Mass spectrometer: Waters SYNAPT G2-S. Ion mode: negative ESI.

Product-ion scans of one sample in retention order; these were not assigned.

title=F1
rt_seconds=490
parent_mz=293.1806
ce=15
| m/e | Relative intensity |
| :-: | :-: |
| 117.0323 | 71 |
| 143.8997 | 59 |
| 159.8927 | 100 |
| 160.1851 | 47 |
| 183.0142 | 47 |
| 195.8630 | 97 |
| 197.0277 | 56 |
| 217.0439 | 56 |
| 219.0810 | 72 |
| 220.1464 | 72 |
| 223.0760 | 94 |
| 229.1827 | 47 |
| 232.8324 | 50 |
| 253.9984 | 66 |
| 293.1790 | 51 |
END

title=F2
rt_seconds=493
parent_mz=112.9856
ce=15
| m/e | Relative intensity |
| :-: | :-: |
| 99.9257 | 100 |
END

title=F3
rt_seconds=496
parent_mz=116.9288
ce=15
| m/e | Relative intensity |
| :-: | :-: |
| 58.9661 | 10 |
| 61.9122 | 22 |
| 65.8808 | 10 |
| 99.9252 | 100 |
| 100.9264 | 51 |
| 116.9269 | 34 |
END

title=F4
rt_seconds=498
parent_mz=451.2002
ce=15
| m/e | Relative intensity |
| :-: | :-: |
| 96.9609 | 22 |
| 122.0043 | 23 |
| 154.9080 | 23 |
| 164.8426 | 20 |
| 180.9001 | 16 |
| 205.8441 | 20 |
| 227.1289 | 77 |
| 238.7475 | 26 |
| 278.2398 | 24 |
| 315.6851 | 20 |
| 318.8805 | 16 |
| 350.7662 | 26 |
| 369.0780 | 16 |
| 384.2929 | 19 |
| 414.1724 | 22 |
| 451.2049 | 100 |
END

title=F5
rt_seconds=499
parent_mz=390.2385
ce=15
| m/e | Relative intensity |
| :-: | :-: |
| 56.9997 | 19 |
| 101.9534 | 21 |
| 185.1568 | 47 |
| 187.0736 | 21 |
| 263.1623 | 21 |
| 263.9647 | 27 |
| 266.7914 | 17 |
| 307.7863 | 42 |
| 315.2488 | 22 |
| 323.2242 | 21 |
| 325.1859 | 100 |
| 325.2351 | 24 |
| 326.1872 | 27 |
| 345.1386 | 38 |
END

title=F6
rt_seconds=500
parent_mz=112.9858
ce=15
| m/e | Relative intensity |
| :-: | :-: |
| 55.2629 | 59 |
| 60.4496 | 28 |
| 60.8493 | 25 |
| 63.0924 | 26 |
| 64.6579 | 43 |
| 70.8189 | 44 |
| 74.2764 | 47 |
| 76.2680 | 41 |
| 90.3091 | 100 |
| 91.3437 | 37 |
| 95.4467 | 53 |
| 97.4427 | 43 |
| 99.9277 | 97 |
| 101.8864 | 62 |
| 103.4806 | 28 |
END

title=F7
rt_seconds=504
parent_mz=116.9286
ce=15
| m/e | Relative intensity |
| :-: | :-: |
| 84.8698 | 15 |
| 91.0729 | 17 |
| 98.9750 | 31 |
| 99.9256 | 100 |
| 100.9255 | 26 |
| 101.9234 | 27 |
| 105.1124 | 21 |
END

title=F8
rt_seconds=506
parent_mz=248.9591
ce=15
| m/e | Relative intensity |
| :-: | :-: |
| 142.8898 | 38 |
| 178.9038 | 41 |
| 184.9975 | 100 |
| 191.0962 | 38 |
END

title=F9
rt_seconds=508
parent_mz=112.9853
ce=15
| m/e | Relative intensity |
| :-: | :-: |
| 70.1108 | 15 |
| 72.1182 | 26 |
| 75.6376 | 24 |
| 83.7318 | 19 |
| 92.5790 | 14 |
| 96.8218 | 19 |
| 99.7583 | 24 |
| 99.9258 | 100 |
| 100.0749 | 37 |
END

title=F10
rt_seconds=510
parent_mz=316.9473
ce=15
| m/e | Relative intensity |
| :-: | :-: |
| 75.0558 | 51 |
| 116.9275 | 46 |
| 137.9079 | 57 |
| 138.9116 | 74 |
| 168.8171 | 66 |
| 201.8500 | 100 |
| 209.8765 | 51 |
| 250.1887 | 40 |
| 272.7899 | 49 |
| 274.1052 | 83 |
END

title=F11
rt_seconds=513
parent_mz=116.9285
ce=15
| m/e | Relative intensity |
| :-: | :-: |
| 79.0939 | 7 |
| 99.9259 | 100 |
| 100.9245 | 6 |
| 116.9279 | 25 |
END

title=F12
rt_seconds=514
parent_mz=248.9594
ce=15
| m/e | Relative intensity |
| :-: | :-: |
| 96.9613 | 73 |
| 99.9239 | 77 |
| 181.8637 | 68 |
| 185.9025 | 100 |
| 220.1737 | 82 |
END

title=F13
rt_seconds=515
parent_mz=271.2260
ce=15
| m/e | Relative intensity |
| :-: | :-: |
| 116.9303 | 100 |
| 188.8557 | 44 |
| 199.8509 | 62 |
| 229.9852 | 68 |
END

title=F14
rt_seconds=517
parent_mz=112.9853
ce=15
| m/e | Relative intensity |
| :-: | :-: |
| 57.7709 | 24 |
| 67.1656 | 26 |
| 97.9307 | 18 |
| 99.9258 | 100 |
END

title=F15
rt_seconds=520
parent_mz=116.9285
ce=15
| m/e | Relative intensity |
| :-: | :-: |
| 99.9255 | 68 |
| 100.1107 | 36 |
| 100.9246 | 25 |
| 108.8942 | 20 |
| 116.9283 | 100 |
END

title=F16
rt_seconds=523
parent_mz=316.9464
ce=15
| m/e | Relative intensity |
| :-: | :-: |
| 112.9809 | 82 |
| 116.9270 | 54 |
| 145.8602 | 100 |
| 228.9862 | 54 |
| 231.8176 | 54 |
| 247.0428 | 75 |
END

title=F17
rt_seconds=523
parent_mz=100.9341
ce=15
| m/e | Relative intensity |
| :-: | :-: |
| 99.9253 | 100 |
END

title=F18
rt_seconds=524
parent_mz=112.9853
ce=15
| m/e | Relative intensity |
| :-: | :-: |
| 55.0855 | 34 |
| 60.9582 | 18 |
| 71.9093 | 29 |
| 99.1351 | 21 |
| 99.9239 | 100 |
| 100.8828 | 22 |
END

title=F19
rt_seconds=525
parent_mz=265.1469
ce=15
| m/e | Relative intensity |
| :-: | :-: |
| 96.9603 | 69 |
| 164.0365 | 20 |
| 177.9428 | 11 |
| 195.0774 | 20 |
| 195.1278 | 24 |
| 218.2513 | 11 |
| 224.2263 | 15 |
| 225.0848 | 20 |
| 227.8595 | 23 |
| 236.1372 | 9 |
| 250.8394 | 18 |
| 265.1443 | 100 |
END

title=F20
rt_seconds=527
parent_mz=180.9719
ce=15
| m/e | Relative intensity |
| :-: | :-: |
| 68.4148 | 66 |
| 104.4794 | 69 |
| 161.8876 | 100 |
END

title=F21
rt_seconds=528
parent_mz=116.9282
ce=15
| m/e | Relative intensity |
| :-: | :-: |
| 53.0333 | 8 |
| 96.8689 | 28 |
| 99.9252 | 100 |
| 100.0550 | 7 |
| 100.9242 | 10 |
| 100.9275 | 13 |
| 106.0913 | 21 |
| 110.0907 | 11 |
| 116.9270 | 29 |
END

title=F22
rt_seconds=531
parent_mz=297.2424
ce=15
| m/e | Relative intensity |
| :-: | :-: |
| 120.0536 | 32 |
| 133.0256 | 33 |
| 133.0643 | 24 |
| 149.8997 | 30 |
| 183.0112 | 100 |
| 183.0159 | 57 |
| 196.9015 | 40 |
| 197.0243 | 32 |
| 197.0318 | 39 |
| 238.9814 | 51 |
| 253.2179 | 29 |
| 256.7916 | 34 |
| 279.2299 | 51 |
| 281.2062 | 22 |
END

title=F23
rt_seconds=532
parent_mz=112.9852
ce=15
| m/e | Relative intensity |
| :-: | :-: |
| 54.9045 | 17 |
| 72.1051 | 24 |
| 97.9329 | 17 |
| 99.9258 | 100 |
| 104.9973 | 16 |
| 110.9193 | 34 |
END

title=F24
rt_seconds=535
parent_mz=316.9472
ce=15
| m/e | Relative intensity |
| :-: | :-: |
| 112.9878 | 100 |
| 176.9334 | 54 |
| 187.8629 | 40 |
| 202.0020 | 54 |
| 202.0847 | 29 |
| 270.2182 | 37 |
| 281.1532 | 33 |
| 304.0586 | 42 |
END

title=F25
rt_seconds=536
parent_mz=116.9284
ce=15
| m/e | Relative intensity |
| :-: | :-: |
| 58.0586 | 56 |
| 62.9838 | 17 |
| 66.0699 | 61 |
| 79.8986 | 28 |
| 98.9457 | 17 |
| 99.9254 | 94 |
| 99.9287 | 30 |
| 100.9275 | 55 |
| 101.9243 | 19 |
| 109.0238 | 19 |
| 109.9059 | 18 |
| 116.9302 | 100 |
END

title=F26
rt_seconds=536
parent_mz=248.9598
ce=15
| m/e | Relative intensity |
| :-: | :-: |
| 55.8582 | 66 |
| 99.9245 | 49 |
| 205.1235 | 91 |
| 232.8285 | 100 |
END

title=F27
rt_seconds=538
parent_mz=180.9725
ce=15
| m/e | Relative intensity |
| :-: | :-: |
| 52.2898 | 74 |
| 94.1078 | 100 |
| 107.0494 | 71 |
END

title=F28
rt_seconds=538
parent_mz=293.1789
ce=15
| m/e | Relative intensity |
| :-: | :-: |
| 76.9702 | 39 |
| 119.0508 | 25 |
| 148.9006 | 22 |
| 159.8887 | 46 |
| 159.8936 | 29 |
| 161.8008 | 22 |
| 170.0062 | 38 |
| 188.0715 | 40 |
| 197.0273 | 65 |
| 197.1586 | 38 |
| 226.9203 | 22 |
| 230.8374 | 26 |
| 232.8280 | 67 |
| 235.0677 | 69 |
| 251.1037 | 75 |
| 254.8710 | 24 |
| 277.1216 | 28 |
| 293.1753 | 100 |
END

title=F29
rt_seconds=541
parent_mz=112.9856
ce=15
| m/e | Relative intensity |
| :-: | :-: |
| 70.9521 | 46 |
| 74.9556 | 65 |
| 77.0011 | 25 |
| 90.8831 | 40 |
| 96.0171 | 100 |
| 99.9252 | 74 |
| 99.9630 | 16 |
| 104.9293 | 47 |
END

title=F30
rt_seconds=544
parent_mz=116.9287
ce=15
| m/e | Relative intensity |
| :-: | :-: |
| 59.9072 | 36 |
| 99.9262 | 100 |
| 99.9881 | 43 |
| 100.9260 | 41 |
| 107.9745 | 41 |
| 110.0810 | 40 |
| 116.9276 | 87 |
END
